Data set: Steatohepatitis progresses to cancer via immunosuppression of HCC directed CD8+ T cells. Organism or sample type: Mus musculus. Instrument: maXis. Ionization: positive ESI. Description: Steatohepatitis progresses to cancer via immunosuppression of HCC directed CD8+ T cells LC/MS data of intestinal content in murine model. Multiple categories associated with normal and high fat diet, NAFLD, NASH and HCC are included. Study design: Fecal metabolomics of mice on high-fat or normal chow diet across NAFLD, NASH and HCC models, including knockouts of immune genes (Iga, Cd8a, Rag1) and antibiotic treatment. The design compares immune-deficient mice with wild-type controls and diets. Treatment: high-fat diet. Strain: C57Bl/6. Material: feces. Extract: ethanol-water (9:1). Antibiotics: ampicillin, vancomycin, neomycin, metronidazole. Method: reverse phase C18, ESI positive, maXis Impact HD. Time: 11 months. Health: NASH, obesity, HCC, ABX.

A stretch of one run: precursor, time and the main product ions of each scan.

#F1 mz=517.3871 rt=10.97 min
517.388 (rel. 999)
515.371 (rel. 941)
515.304 (rel. 132)
480.285 (rel. 110)
499.358 (rel. 108)
514.368 (rel. 104)
515.421 (rel. 101)
500.384 (rel. 84)
501.395 (rel. 80)
409.777 (rel. 73)
279.234 (rel. 71)
97.066 (rel. 69)
103.050 (rel. 69)
159.080 (rel. 67)
243.214 (rel. 67)
323.247 (rel. 67)
418.380 (rel. 67)
305.249 (rel. 63)
289.096 (rel. 60)
121.099 (rel. 58)
122.037 (rel. 56)
133.098 (rel. 56)

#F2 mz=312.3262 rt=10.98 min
312.329 (rel. 999)
310.308 (rel. 147)
270.280 (rel. 125)
271.267 (rel. 78)
121.100 (rel. 73)
180.094 (rel. 73)
133.102 (rel. 69)
197.036 (rel. 69)
266.261 (rel. 69)
88.077 (rel. 64)
275.098 (rel. 61)
131.062 (rel. 56)
159.083 (rel. 56)
213.088 (rel. 54)
269.202 (rel. 54)
310.106 (rel. 54)
188.084 (rel. 51)
267.182 (rel. 51)
275.126 (rel. 44)
293.231 (rel. 44)
111.113 (rel. 42)
310.137 (rel. 42)

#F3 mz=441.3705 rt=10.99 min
441.371 (rel. 999)
439.513 (rel. 203)
438.502 (rel. 179)
287.236 (rel. 162)
439.279 (rel. 121)
149.135 (rel. 104)
191.144 (rel. 88)
423.373 (rel. 60)
259.176 (rel. 58)
285.225 (rel. 54)
217.198 (rel. 52)
377.047 (rel. 52)
415.175 (rel. 52)
137.095 (rel. 48)
319.223 (rel. 48)
418.364 (rel. 48)
119.090 (rel. 47)
257.230 (rel. 47)
348.259 (rel. 47)
123.115 (rel. 45)
177.165 (rel. 45)
349.271 (rel. 45)

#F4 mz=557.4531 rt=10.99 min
555.398 (rel. 999)
557.455 (rel. 769)
554.389 (rel. 282)
197.077 (rel. 223)
447.347 (rel. 197)
223.067 (rel. 193)
540.465 (rel. 182)
539.452 (rel. 175)
109.102 (rel. 156)
137.133 (rel. 156)
319.265 (rel. 156)
365.219 (rel. 134)
537.728 (rel. 126)
195.143 (rel. 123)
395.230 (rel. 123)
523.452 (rel. 123)
541.457 (rel. 123)
112.121 (rel. 119)
263.208 (rel. 111)
295.175 (rel. 111)
378.293 (rel. 111)
555.503 (rel. 111)

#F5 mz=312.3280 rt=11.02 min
312.329 (rel. 999)
152.024 (rel. 89)
197.040 (rel. 84)
189.130 (rel. 82)
279.844 (rel. 82)
190.135 (rel. 77)
187.119 (rel. 72)
272.970 (rel. 63)
88.078 (rel. 51)
256.118 (rel. 51)
111.112 (rel. 43)
97.103 (rel. 41)
274.091 (rel. 41)
295.029 (rel. 41)
181.156 (rel. 36)
273.059 (rel. 36)

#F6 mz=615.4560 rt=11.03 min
613.445 (rel. 999)
615.460 (rel. 903)
595.420 (rel. 214)
315.194 (rel. 192)
613.399 (rel. 185)
612.418 (rel. 153)
119.085 (rel. 103)
391.354 (rel. 98)
494.197 (rel. 94)
597.453 (rel. 84)
561.489 (rel. 82)
612.465 (rel. 82)
583.495 (rel. 80)
137.052 (rel. 78)
165.111 (rel. 78)
173.132 (rel. 78)
319.224 (rel. 78)
204.981 (rel. 75)
613.186 (rel. 75)
366.176 (rel. 71)
187.109 (rel. 68)
197.060 (rel. 68)

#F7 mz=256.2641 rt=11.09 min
256.261 (rel. 999)
238.252 (rel. 112)
115.966 (rel. 75)
214.127 (rel. 72)
153.070 (rel. 55)
132.054 (rel. 49)

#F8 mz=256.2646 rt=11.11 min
256.264 (rel. 999)
241.108 (rel. 89)
186.099 (rel. 76)
231.094 (rel. 74)
240.087 (rel. 54)
238.193 (rel. 49)

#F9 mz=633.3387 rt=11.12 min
633.339 (rel. 999)
631.451 (rel. 568)
631.401 (rel. 466)
630.475 (rel. 351)
337.180 (rel. 220)
617.521 (rel. 185)
331.101 (rel. 167)
630.416 (rel. 155)
513.478 (rel. 135)
630.275 (rel. 132)
243.159 (rel. 120)
460.330 (rel. 120)
490.310 (rel. 120)
141.095 (rel. 117)
452.271 (rel. 117)
307.282 (rel. 114)
567.422 (rel. 114)
601.519 (rel. 114)
441.215 (rel. 111)
629.474 (rel. 108)
570.441 (rel. 105)
97.098 (rel. 97)

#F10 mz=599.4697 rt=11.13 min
597.450 (rel. 999)
599.462 (rel. 596)
219.139 (rel. 90)
596.403 (rel. 65)
299.201 (rel. 61)
596.440 (rel. 60)
597.100 (rel. 57)
318.219 (rel. 54)
512.439 (rel. 54)
301.212 (rel. 50)
302.222 (rel. 47)
579.445 (rel. 47)
105.073 (rel. 46)
459.343 (rel. 46)
299.267 (rel. 45)
337.198 (rel. 45)
277.190 (rel. 43)
596.719 (rel. 43)
279.214 (rel. 42)
275.218 (rel. 41)
296.208 (rel. 41)
357.325 (rel. 41)

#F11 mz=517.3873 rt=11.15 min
515.371 (rel. 999)
517.386 (rel. 818)
199.158 (rel. 111)
480.281 (rel. 102)
213.163 (rel. 80)
501.398 (rel. 79)
141.984 (rel. 71)
503.423 (rel. 69)
499.380 (rel. 66)
305.252 (rel. 62)
123.119 (rel. 60)
271.058 (rel. 60)
101.072 (rel. 57)
192.198 (rel. 57)
161.091 (rel. 55)
387.179 (rel. 55)
389.359 (rel. 55)
460.299 (rel. 55)
207.114 (rel. 53)
209.116 (rel. 51)
233.229 (rel. 51)
235.135 (rel. 51)

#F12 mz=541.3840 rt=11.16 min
541.389 (rel. 999)
539.370 (rel. 115)
538.391 (rel. 63)
275.160 (rel. 41)
262.155 (rel. 34)
288.170 (rel. 30)
234.082 (rel. 29)
538.291 (rel. 29)
179.192 (rel. 27)
164.075 (rel. 26)
527.397 (rel. 26)
525.374 (rel. 23)
278.049 (rel. 22)
505.438 (rel. 22)
539.253 (rel. 21)
217.076 (rel. 20)
235.085 (rel. 19)
149.099 (rel. 18)
235.133 (rel. 18)
290.185 (rel. 18)
374.299 (rel. 18)
264.138 (rel. 17)

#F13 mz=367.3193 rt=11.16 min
367.324 (rel. 999)
365.132 (rel. 188)
365.267 (rel. 159)
97.067 (rel. 151)
365.304 (rel. 147)
145.103 (rel. 114)
306.213 (rel. 114)
329.164 (rel. 114)
183.113 (rel. 102)
174.058 (rel. 94)
365.190 (rel. 94)
107.085 (rel. 77)
279.121 (rel. 53)

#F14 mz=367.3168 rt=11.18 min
367.320 (rel. 999)
365.133 (rel. 103)
365.299 (rel. 90)
323.261 (rel. 56)
277.229 (rel. 53)
195.068 (rel. 48)
234.223 (rel. 47)
103.085 (rel. 45)
179.104 (rel. 44)
189.164 (rel. 44)
365.218 (rel. 42)
248.247 (rel. 37)
179.063 (rel. 35)
324.145 (rel. 34)
347.255 (rel. 34)
215.056 (rel. 31)
292.728 (rel. 31)
332.196 (rel. 31)
269.245 (rel. 27)
329.231 (rel. 27)
330.252 (rel. 27)
349.343 (rel. 27)

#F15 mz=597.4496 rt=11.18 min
597.448 (rel. 999)
595.435 (rel. 241)
316.204 (rel. 82)
581.453 (rel. 72)
318.217 (rel. 66)
219.137 (rel. 55)
594.445 (rel. 39)
175.146 (rel. 31)
277.219 (rel. 30)
285.220 (rel. 30)
583.479 (rel. 28)
581.365 (rel. 26)
311.208 (rel. 25)
132.107 (rel. 24)
594.340 (rel. 24)
136.084 (rel. 24)
487.420 (rel. 24)
559.473 (rel. 24)
540.449 (rel. 23)
190.129 (rel. 22)
540.330 (rel. 22)
161.102 (rel. 22)

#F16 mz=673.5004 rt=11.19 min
671.486 (rel. 999)
673.503 (rel. 879)
184.078 (rel. 292)
653.494 (rel. 83)
185.077 (rel. 82)
655.508 (rel. 71)
177.125 (rel. 70)
670.476 (rel. 70)
219.173 (rel. 61)
146.078 (rel. 52)
447.892 (rel. 51)
657.505 (rel. 51)
583.471 (rel. 50)
659.501 (rel. 50)
140.070 (rel. 48)
249.153 (rel. 47)
317.218 (rel. 47)
401.287 (rel. 47)
428.246 (rel. 47)
502.396 (rel. 47)
86.094 (rel. 45)
323.197 (rel. 45)

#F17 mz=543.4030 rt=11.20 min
541.383 (rel. 999)
543.402 (rel. 894)
527.402 (rel. 64)
540.377 (rel. 57)
541.266 (rel. 50)
529.425 (rel. 44)
262.157 (rel. 37)
348.268 (rel. 32)
104.106 (rel. 26)
540.334 (rel. 23)
540.300 (rel. 23)
261.148 (rel. 22)
525.425 (rel. 20)

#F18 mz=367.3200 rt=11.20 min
367.319 (rel. 999)
365.309 (rel. 303)
365.127 (rel. 251)
277.213 (rel. 237)
296.242 (rel. 189)
189.170 (rel. 161)
324.216 (rel. 137)
131.085 (rel. 128)
126.056 (rel. 123)
163.082 (rel. 123)
275.197 (rel. 118)
141.165 (rel. 114)
156.074 (rel. 114)
324.321 (rel. 99)
199.027 (rel. 95)
349.090 (rel. 95)
141.126 (rel. 85)
183.127 (rel. 85)
343.334 (rel. 66)
365.227 (rel. 57)

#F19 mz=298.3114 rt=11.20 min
298.314 (rel. 999)
275.267 (rel. 116)
173.134 (rel. 112)
120.075 (rel. 103)
118.062 (rel. 87)
149.129 (rel. 77)
207.190 (rel. 77)
252.869 (rel. 74)
256.262 (rel. 74)
281.073 (rel. 71)
296.145 (rel. 64)
234.131 (rel. 61)
235.089 (rel. 55)

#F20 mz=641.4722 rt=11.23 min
641.470 (rel. 999)
639.463 (rel. 336)
638.463 (rel. 113)
623.476 (rel. 102)
626.487 (rel. 87)
599.465 (rel. 75)
620.444 (rel. 59)
133.104 (rel. 57)
638.389 (rel. 57)
639.905 (rel. 56)
319.232 (rel. 53)
625.389 (rel. 52)
303.235 (rel. 51)
625.470 (rel. 48)
303.186 (rel. 46)
301.213 (rel. 44)
459.431 (rel. 44)
291.194 (rel. 42)
347.295 (rel. 42)
639.527 (rel. 41)
287.208 (rel. 40)
327.282 (rel. 40)

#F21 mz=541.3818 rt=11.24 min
539.372 (rel. 999)
538.395 (rel. 467)
485.289 (rel. 347)
234.087 (rel. 333)
191.102 (rel. 268)
97.102 (rel. 259)
523.389 (rel. 231)
539.306 (rel. 222)
320.234 (rel. 208)
262.147 (rel. 204)
247.252 (rel. 180)
380.256 (rel. 180)
219.098 (rel. 176)
290.173 (rel. 176)
443.291 (rel. 167)
112.111 (rel. 162)
225.160 (rel. 162)
527.408 (rel. 162)
135.119 (rel. 157)
269.224 (rel. 153)
283.264 (rel. 153)
526.408 (rel. 153)

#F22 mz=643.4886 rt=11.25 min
641.471 (rel. 999)
643.487 (rel. 858)
640.469 (rel. 164)
625.489 (rel. 113)
626.476 (rel. 89)
301.217 (rel. 68)
263.163 (rel. 65)
193.126 (rel. 59)
235.132 (rel. 59)
641.316 (rel. 59)
318.194 (rel. 57)
640.541 (rel. 55)
517.269 (rel. 49)
177.128 (rel. 48)
591.295 (rel. 45)
186.133 (rel. 44)
137.008 (rel. 42)
163.119 (rel. 42)
259.106 (rel. 41)
560.263 (rel. 41)
176.094 (rel. 40)
187.138 (rel. 40)

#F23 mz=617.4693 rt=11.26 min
615.461 (rel. 999)
617.471 (rel. 799)
614.452 (rel. 228)
599.481 (rel. 63)
599.449 (rel. 62)
475.353 (rel. 59)
318.218 (rel. 57)
123.118 (rel. 55)
597.452 (rel. 53)
600.432 (rel. 53)
615.295 (rel. 52)
286.183 (rel. 50)
521.011 (rel. 50)
574.398 (rel. 50)
264.267 (rel. 49)
319.264 (rel. 49)
561.378 (rel. 46)
93.071 (rel. 45)
614.349 (rel. 45)
156.043 (rel. 43)
309.111 (rel. 43)
319.237 (rel. 43)

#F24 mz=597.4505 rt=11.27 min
597.446 (rel. 999)
595.431 (rel. 187)
318.216 (rel. 100)
559.472 (rel. 48)
301.219 (rel. 41)
582.448 (rel. 35)
594.404 (rel. 30)
551.401 (rel. 28)
189.125 (rel. 27)
236.103 (rel. 27)
290.149 (rel. 26)
319.210 (rel. 24)
316.201 (rel. 24)
341.302 (rel. 23)
197.091 (rel. 22)
302.222 (rel. 21)
245.185 (rel. 21)
247.130 (rel. 21)
192.071 (rel. 20)
231.077 (rel. 19)
248.152 (rel. 19)
577.450 (rel. 19)

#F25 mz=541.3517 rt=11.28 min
541.352 (rel. 999)
539.411 (rel. 51)
538.412 (rel. 41)
539.316 (rel. 39)
219.177 (rel. 30)
173.104 (rel. 26)
234.091 (rel. 24)
264.272 (rel. 23)
485.281 (rel. 20)
538.316 (rel. 20)
538.277 (rel. 19)
414.204 (rel. 19)
525.388 (rel. 18)
235.093 (rel. 18)
487.303 (rel. 17)
539.245 (rel. 17)
539.374 (rel. 17)
348.265 (rel. 16)
143.083 (rel. 14)
177.023 (rel. 14)
261.143 (rel. 13)
527.429 (rel. 13)

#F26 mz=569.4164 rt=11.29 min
569.413 (rel. 999)
567.407 (rel. 725)
567.361 (rel. 197)
308.341 (rel. 119)
318.207 (rel. 103)
566.396 (rel. 101)
280.236 (rel. 98)
126.020 (rel. 96)
201.133 (rel. 91)
329.972 (rel. 85)
226.116 (rel. 80)
290.181 (rel. 80)
310.349 (rel. 80)
549.389 (rel. 78)
551.394 (rel. 78)
261.223 (rel. 75)
547.680 (rel. 75)
222.161 (rel. 71)
277.218 (rel. 71)
99.117 (rel. 69)
351.346 (rel. 69)
213.163 (rel. 66)

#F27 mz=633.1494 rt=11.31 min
633.150 (rel. 999)
631.471 (rel. 71)
373.100 (rel. 53)
372.103 (rel. 39)
447.122 (rel. 34)
631.420 (rel. 27)
227.041 (rel. 27)
357.076 (rel. 25)
371.098 (rel. 24)
630.485 (rel. 24)
266.995 (rel. 19)
630.452 (rel. 19)
223.064 (rel. 18)
631.575 (rel. 16)
224.066 (rel. 16)
629.453 (rel. 15)
225.064 (rel. 15)
225.049 (rel. 14)
137.103 (rel. 14)
207.034 (rel. 13)
616.506 (rel. 13)
355.079 (rel. 13)

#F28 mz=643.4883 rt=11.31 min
643.487 (rel. 999)
641.477 (rel. 625)
641.539 (rel. 142)
319.220 (rel. 121)
640.459 (rel. 118)
263.168 (rel. 115)
137.131 (rel. 79)
625.485 (rel. 76)
248.191 (rel. 66)
264.166 (rel. 63)
211.074 (rel. 58)
615.492 (rel. 57)
307.219 (rel. 55)
347.255 (rel. 52)
365.272 (rel. 52)
135.119 (rel. 51)
287.075 (rel. 51)
560.322 (rel. 51)
587.429 (rel. 51)
275.200 (rel. 49)
641.301 (rel. 48)
133.107 (rel. 45)

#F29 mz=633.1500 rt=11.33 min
633.148 (rel. 999)
373.100 (rel. 38)
371.101 (rel. 30)
631.456 (rel. 24)
299.065 (rel. 22)
372.102 (rel. 19)
225.041 (rel. 16)
630.471 (rel. 16)
374.091 (rel. 15)
225.069 (rel. 14)
445.117 (rel. 12)
447.120 (rel. 12)
357.077 (rel. 11)
629.467 (rel. 11)
375.102 (rel. 10)
319.228 (rel. 10)
227.040 (rel. 10)
298.080 (rel. 10)
285.010 (rel. 9)
223.065 (rel. 9)
300.061 (rel. 9)
287.009 (rel. 8)

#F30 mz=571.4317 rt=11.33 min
571.435 (rel. 999)
569.419 (rel. 873)
568.397 (rel. 154)
551.409 (rel. 126)
554.422 (rel. 96)
279.235 (rel. 81)
119.086 (rel. 73)
186.074 (rel. 69)
197.090 (rel. 67)
557.462 (rel. 66)
553.427 (rel. 63)
569.326 (rel. 58)
290.180 (rel. 52)
554.461 (rel. 52)
277.174 (rel. 47)
234.190 (rel. 43)
555.425 (rel. 41)
193.083 (rel. 40)
207.178 (rel. 40)
376.192 (rel. 40)
365.382 (rel. 38)
389.341 (rel. 38)

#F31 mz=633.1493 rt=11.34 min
633.150 (rel. 999)
373.098 (rel. 78)
357.067 (rel. 38)
631.452 (rel. 29)
631.412 (rel. 26)
630.488 (rel. 25)
371.100 (rel. 23)
630.441 (rel. 21)
356.076 (rel. 21)
374.095 (rel. 19)
301.053 (rel. 18)
355.072 (rel. 16)
372.103 (rel. 15)
618.523 (rel. 15)
225.045 (rel. 13)
223.064 (rel. 12)
133.103 (rel. 12)
227.038 (rel. 12)
631.300 (rel. 11)
224.061 (rel. 10)
299.066 (rel. 10)
430.095 (rel. 10)

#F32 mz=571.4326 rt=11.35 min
571.432 (rel. 999)
569.419 (rel. 561)
568.398 (rel. 101)
557.454 (rel. 95)
139.110 (rel. 63)
152.095 (rel. 62)
554.420 (rel. 62)
539.442 (rel. 57)
389.326 (rel. 51)
486.416 (rel. 49)
557.409 (rel. 49)
463.929 (rel. 48)
215.149 (rel. 47)
205.086 (rel. 46)
279.229 (rel. 46)
473.332 (rel. 44)
318.212 (rel. 43)
552.416 (rel. 42)
125.102 (rel. 41)
124.121 (rel. 39)
245.146 (rel. 39)
387.290 (rel. 37)

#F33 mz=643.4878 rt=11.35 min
643.491 (rel. 999)
641.473 (rel. 616)
640.473 (rel. 139)
608.470 (rel. 57)
625.474 (rel. 51)
260.246 (rel. 49)
281.089 (rel. 49)
609.487 (rel. 48)
182.135 (rel. 45)
261.144 (rel. 45)
291.161 (rel. 45)
429.260 (rel. 45)
529.437 (rel. 45)
364.251 (rel. 43)
223.129 (rel. 42)
129.071 (rel. 40)
137.098 (rel. 40)
275.242 (rel. 40)
487.440 (rel. 40)
581.452 (rel. 40)
628.495 (rel. 40)
138.056 (rel. 39)

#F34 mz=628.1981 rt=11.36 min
371.097 (rel. 999)
223.065 (rel. 631)
299.057 (rel. 471)
355.066 (rel. 448)
225.044 (rel. 330)
285.010 (rel. 325)
625.477 (rel. 301)
372.101 (rel. 290)
281.052 (rel. 232)
359.025 (rel. 216)
625.413 (rel. 192)
360.028 (rel. 179)
445.129 (rel. 168)
337.180 (rel. 136)
374.099 (rel. 133)
626.482 (rel. 128)
625.319 (rel. 120)
250.969 (rel. 117)
300.061 (rel. 117)
389.117 (rel. 117)
80.890 (rel. 109)
356.073 (rel. 107)

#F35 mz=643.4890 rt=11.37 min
643.491 (rel. 999)
641.471 (rel. 566)
640.458 (rel. 173)
623.467 (rel. 72)
362.242 (rel. 71)
179.107 (rel. 67)
429.371 (rel. 64)
188.116 (rel. 61)
627.487 (rel. 61)
263.163 (rel. 59)
303.231 (rel. 59)
597.462 (rel. 59)
640.367 (rel. 58)
625.476 (rel. 50)
640.414 (rel. 50)
261.076 (rel. 49)
494.320 (rel. 49)
631.502 (rel. 49)
523.387 (rel. 44)
415.043 (rel. 43)
99.085 (rel. 41)
208.164 (rel. 41)

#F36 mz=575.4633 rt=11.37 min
572.433 (rel. 999)
573.444 (rel. 870)
575.459 (rel. 859)
461.365 (rel. 448)
573.395 (rel. 448)
557.468 (rel. 362)
559.484 (rel. 319)
389.339 (rel. 297)
171.104 (rel. 236)
391.360 (rel. 186)
299.235 (rel. 175)
390.334 (rel. 175)
561.499 (rel. 172)
379.303 (rel. 158)
127.111 (rel. 150)
137.137 (rel. 147)
558.450 (rel. 147)
493.362 (rel. 143)
174.136 (rel. 140)
573.018 (rel. 129)
97.102 (rel. 125)
87.054 (rel. 122)

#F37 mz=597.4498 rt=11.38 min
597.447 (rel. 999)
595.431 (rel. 202)
318.219 (rel. 75)
583.463 (rel. 73)
319.213 (rel. 51)
187.109 (rel. 50)
594.410 (rel. 49)
173.131 (rel. 38)
581.453 (rel. 38)
300.058 (rel. 31)
595.331 (rel. 30)
152.044 (rel. 30)
247.130 (rel. 30)
375.709 (rel. 30)
123.036 (rel. 29)
219.134 (rel. 29)
203.142 (rel. 28)
355.061 (rel. 27)
271.094 (rel. 26)
275.173 (rel. 26)
331.228 (rel. 26)
464.389 (rel. 26)

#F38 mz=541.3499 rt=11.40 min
541.351 (rel. 999)
234.086 (rel. 77)
235.100 (rel. 29)
538.384 (rel. 24)
527.413 (rel. 20)
539.397 (rel. 19)
539.286 (rel. 18)
539.376 (rel. 17)
485.292 (rel. 13)
233.084 (rel. 12)
175.072 (rel. 12)
539.534 (rel. 10)
505.419 (rel. 10)
97.104 (rel. 8)
264.162 (rel. 8)
346.292 (rel. 8)
539.464 (rel. 7)
148.009 (rel. 7)
176.120 (rel. 7)
489.242 (rel. 7)
329.241 (rel. 7)
153.129 (rel. 7)

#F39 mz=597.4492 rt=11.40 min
597.448 (rel. 999)
595.434 (rel. 193)
318.216 (rel. 157)
594.387 (rel. 84)
502.026 (rel. 41)
219.129 (rel. 40)
331.224 (rel. 39)
559.468 (rel. 36)
543.503 (rel. 35)
595.379 (rel. 31)
94.075 (rel. 30)
541.445 (rel. 29)
437.372 (rel. 28)
238.801 (rel. 27)
335.257 (rel. 27)
391.334 (rel. 27)
321.145 (rel. 27)
159.120 (rel. 26)
163.148 (rel. 26)
277.215 (rel. 26)
313.216 (rel. 26)
346.252 (rel. 26)

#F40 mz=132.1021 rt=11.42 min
86.096 (rel. 999)
132.100 (rel. 931)
80.007 (rel. 55)

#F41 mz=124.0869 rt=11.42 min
124.087 (rel. 999)
115.961 (rel. 29)

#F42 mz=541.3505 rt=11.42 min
541.350 (rel. 999)
234.087 (rel. 135)
235.092 (rel. 30)
538.401 (rel. 20)
539.298 (rel. 16)
233.082 (rel. 14)
236.091 (rel. 10)
264.270 (rel. 10)
485.282 (rel. 10)
175.077 (rel. 9)
539.369 (rel. 9)
525.395 (rel. 8)
539.257 (rel. 8)
499.423 (rel. 7)
537.407 (rel. 7)
258.166 (rel. 7)
450.128 (rel. 6)
331.244 (rel. 6)
346.241 (rel. 6)
458.044 (rel. 6)
95.088 (rel. 6)
506.483 (rel. 6)

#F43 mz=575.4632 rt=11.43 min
573.449 (rel. 999)
572.441 (rel. 974)
559.474 (rel. 694)
575.471 (rel. 572)
557.456 (rel. 555)
279.230 (rel. 449)
389.346 (rel. 339)
560.479 (rel. 292)
539.437 (rel. 241)
235.165 (rel. 237)
277.215 (rel. 237)
121.104 (rel. 229)
461.383 (rel. 212)
463.379 (rel. 207)
147.116 (rel. 190)
81.070 (rel. 182)
443.347 (rel. 169)
561.462 (rel. 169)
207.141 (rel. 165)
247.253 (rel. 165)
125.091 (rel. 161)
291.240 (rel. 157)

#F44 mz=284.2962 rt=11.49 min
284.295 (rel. 999)
135.119 (rel. 72)
219.208 (rel. 61)
95.084 (rel. 58)
107.084 (rel. 46)
153.129 (rel. 46)
129.089 (rel. 44)
237.230 (rel. 40)
137.141 (rel. 38)
261.913 (rel. 38)
168.035 (rel. 37)
271.082 (rel. 35)
97.098 (rel. 34)
171.140 (rel. 34)
213.141 (rel. 34)
143.017 (rel. 30)
207.087 (rel. 29)
125.134 (rel. 27)
122.100 (rel. 23)

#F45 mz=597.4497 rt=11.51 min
597.446 (rel. 999)
595.438 (rel. 116)
318.215 (rel. 78)
594.374 (rel. 46)
266.209 (rel. 43)
447.960 (rel. 42)
205.124 (rel. 36)
541.399 (rel. 36)
326.288 (rel. 34)
554.518 (rel. 34)
580.467 (rel. 33)
187.148 (rel. 32)
577.497 (rel. 32)
171.114 (rel. 31)
296.271 (rel. 31)
530.237 (rel. 31)
555.387 (rel. 30)
137.058 (rel. 29)
248.135 (rel. 29)
581.446 (rel. 29)
189.114 (rel. 28)
476.396 (rel. 28)

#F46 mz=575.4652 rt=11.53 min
575.463 (rel. 999)
572.439 (rel. 920)
573.449 (rel. 710)
557.462 (rel. 342)
559.473 (rel. 283)
279.225 (rel. 270)
389.343 (rel. 263)
558.458 (rel. 187)
463.381 (rel. 177)
449.355 (rel. 171)
561.485 (rel. 168)
81.070 (rel. 164)
233.187 (rel. 164)
195.099 (rel. 158)
450.375 (rel. 155)
307.263 (rel. 131)
541.462 (rel. 128)
529.414 (rel. 125)
159.114 (rel. 122)
390.352 (rel. 122)
559.410 (rel. 122)
484.925 (rel. 118)

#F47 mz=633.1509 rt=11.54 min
633.147 (rel. 999)
631.484 (rel. 187)
337.183 (rel. 133)
148.003 (rel. 131)
303.240 (rel. 113)
630.446 (rel. 102)
631.423 (rel. 94)
577.280 (rel. 89)
615.468 (rel. 85)
305.258 (rel. 84)
631.561 (rel. 84)
123.116 (rel. 82)
578.285 (rel. 78)
302.057 (rel. 76)
617.519 (rel. 76)
302.199 (rel. 71)
419.874 (rel. 69)
441.325 (rel. 69)
161.130 (rel. 67)
339.190 (rel. 67)
393.307 (rel. 64)
543.516 (rel. 60)

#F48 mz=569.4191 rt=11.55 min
569.420 (rel. 999)
567.395 (rel. 220)
567.366 (rel. 190)
317.212 (rel. 83)
308.328 (rel. 79)
453.405 (rel. 79)
465.564 (rel. 67)
551.421 (rel. 67)
361.305 (rel. 63)
566.376 (rel. 63)
567.208 (rel. 61)
354.204 (rel. 59)
536.373 (rel. 59)
120.087 (rel. 57)
236.988 (rel. 57)
301.294 (rel. 57)
383.377 (rel. 57)
524.354 (rel. 55)
223.136 (rel. 53)
322.184 (rel. 51)
328.197 (rel. 51)
189.128 (rel. 49)

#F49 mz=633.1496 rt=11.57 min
633.148 (rel. 999)
631.445 (rel. 266)
629.420 (rel. 159)
205.159 (rel. 133)
630.488 (rel. 127)
265.227 (rel. 125)
357.064 (rel. 125)
630.440 (rel. 122)
81.905 (rel. 116)
631.499 (rel. 116)
525.465 (rel. 101)
148.123 (rel. 98)
197.127 (rel. 96)
539.428 (rel. 96)
191.183 (rel. 93)
223.063 (rel. 93)
337.292 (rel. 93)
356.287 (rel. 93)
595.389 (rel. 93)
629.463 (rel. 90)
631.394 (rel. 90)
171.139 (rel. 87)

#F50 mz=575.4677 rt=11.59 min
573.445 (rel. 999)
572.437 (rel. 697)
575.464 (rel. 651)
559.471 (rel. 579)
557.457 (rel. 549)
543.467 (rel. 296)
561.471 (rel. 243)
555.442 (rel. 151)
560.476 (rel. 148)
389.346 (rel. 145)
463.377 (rel. 145)
558.454 (rel. 138)
463.350 (rel. 135)
265.211 (rel. 131)
461.358 (rel. 131)
279.237 (rel. 125)
396.242 (rel. 122)
190.111 (rel. 118)
251.197 (rel. 118)
391.360 (rel. 118)
123.113 (rel. 115)
573.506 (rel. 112)

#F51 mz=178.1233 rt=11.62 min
178.122 (rel. 999)
138.064 (rel. 112)
91.048 (rel. 70)

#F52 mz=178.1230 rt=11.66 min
178.122 (rel. 999)
138.091 (rel. 83)

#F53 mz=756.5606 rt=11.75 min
756.560 (rel. 999)
184.075 (rel. 104)
753.535 (rel. 52)
753.456 (rel. 49)
752.514 (rel. 38)
502.335 (rel. 28)
337.134 (rel. 23)
304.243 (rel. 22)
429.190 (rel. 22)
391.146 (rel. 21)
754.211 (rel. 20)
390.258 (rel. 19)
632.301 (rel. 19)
647.442 (rel. 19)
754.529 (rel. 19)
447.212 (rel. 18)
703.425 (rel. 18)
241.039 (rel. 18)
341.211 (rel. 18)
415.284 (rel. 18)
480.375 (rel. 18)
199.001 (rel. 17)

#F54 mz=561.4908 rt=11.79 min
561.483 (rel. 999)
101.071 (rel. 660)
559.468 (rel. 542)
559.359 (rel. 400)
558.464 (rel. 220)
251.090 (rel. 176)
559.125 (rel. 148)
541.463 (rel. 116)
109.103 (rel. 108)
252.093 (rel. 106)
303.236 (rel. 104)
123.116 (rel. 95)
558.418 (rel. 91)
95.081 (rel. 83)
125.095 (rel. 83)
435.347 (rel. 83)
443.394 (rel. 83)
307.247 (rel. 78)
317.231 (rel. 78)
304.239 (rel. 76)
399.334 (rel. 74)
327.140 (rel. 72)

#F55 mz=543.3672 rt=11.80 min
543.369 (rel. 999)
541.350 (rel. 527)
234.083 (rel. 129)
540.405 (rel. 78)
236.096 (rel. 62)
485.370 (rel. 56)
296.244 (rel. 48)
528.410 (rel. 42)
83.064 (rel. 39)
343.276 (rel. 38)
117.071 (rel. 37)
161.134 (rel. 35)
178.097 (rel. 33)
486.392 (rel. 33)
163.150 (rel. 32)
497.459 (rel. 32)
217.193 (rel. 30)
227.108 (rel. 30)
235.073 (rel. 30)
318.205 (rel. 30)
341.277 (rel. 30)
425.409 (rel. 30)

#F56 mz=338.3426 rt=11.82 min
338.340 (rel. 999)
336.258 (rel. 173)
289.884 (rel. 165)
170.157 (rel. 146)
142.125 (rel. 120)
303.311 (rel. 116)
114.094 (rel. 113)
321.310 (rel. 105)
88.073 (rel. 101)
193.196 (rel. 98)
195.174 (rel. 98)
97.101 (rel. 94)
113.114 (rel. 94)
125.131 (rel. 94)
184.076 (rel. 94)
220.091 (rel. 90)
184.173 (rel. 86)
216.128 (rel. 86)
336.191 (rel. 86)
166.008 (rel. 83)
184.204 (rel. 83)
133.993 (rel. 79)

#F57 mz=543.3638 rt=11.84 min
543.366 (rel. 999)
541.349 (rel. 292)
540.395 (rel. 49)
234.090 (rel. 30)
529.413 (rel. 30)
488.209 (rel. 28)
162.908 (rel. 26)
258.242 (rel. 26)
334.329 (rel. 26)
485.395 (rel. 25)
313.277 (rel. 22)
485.364 (rel. 21)
444.320 (rel. 20)
123.077 (rel. 19)
520.508 (rel. 19)
193.083 (rel. 19)
201.086 (rel. 19)
235.099 (rel. 19)
421.327 (rel. 18)
485.284 (rel. 18)
236.101 (rel. 17)
247.172 (rel. 17)

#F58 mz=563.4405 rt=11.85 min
101.071 (rel. 999)
561.485 (rel. 943)
560.380 (rel. 187)
561.404 (rel. 163)
560.473 (rel. 138)
561.346 (rel. 130)
561.124 (rel. 110)
251.091 (rel. 101)
543.461 (rel. 91)
102.076 (rel. 82)
527.480 (rel. 77)
526.486 (rel. 74)
463.383 (rel. 70)
138.141 (rel. 62)
279.242 (rel. 62)
545.516 (rel. 62)
223.170 (rel. 57)
254.173 (rel. 57)
177.054 (rel. 56)
525.460 (rel. 56)
293.247 (rel. 54)
303.275 (rel. 53)

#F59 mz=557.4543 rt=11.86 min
557.457 (rel. 999)
251.092 (rel. 504)
555.399 (rel. 368)
276.171 (rel. 239)
133.103 (rel. 208)
554.381 (rel. 191)
543.472 (rel. 184)
555.357 (rel. 167)
95.086 (rel. 157)
331.260 (rel. 153)
435.344 (rel. 143)
405.371 (rel. 136)
477.440 (rel. 130)
539.453 (rel. 126)
155.182 (rel. 119)
475.384 (rel. 119)
543.502 (rel. 119)
119.084 (rel. 112)
123.078 (rel. 112)
404.322 (rel. 112)
555.904 (rel. 112)
504.431 (rel. 109)

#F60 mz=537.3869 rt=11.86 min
537.390 (rel. 999)
258.160 (rel. 646)
173.093 (rel. 491)
495.301 (rel. 298)
243.138 (rel. 273)
201.088 (rel. 201)
534.444 (rel. 193)
535.392 (rel. 193)
81.069 (rel. 160)
174.080 (rel. 147)
302.212 (rel. 143)
126.927 (rel. 139)
163.147 (rel. 139)
93.070 (rel. 130)
471.422 (rel. 130)
176.151 (rel. 126)
144.062 (rel. 118)
301.190 (rel. 118)
353.320 (rel. 113)
161.134 (rel. 109)
399.237 (rel. 109)
517.468 (rel. 105)
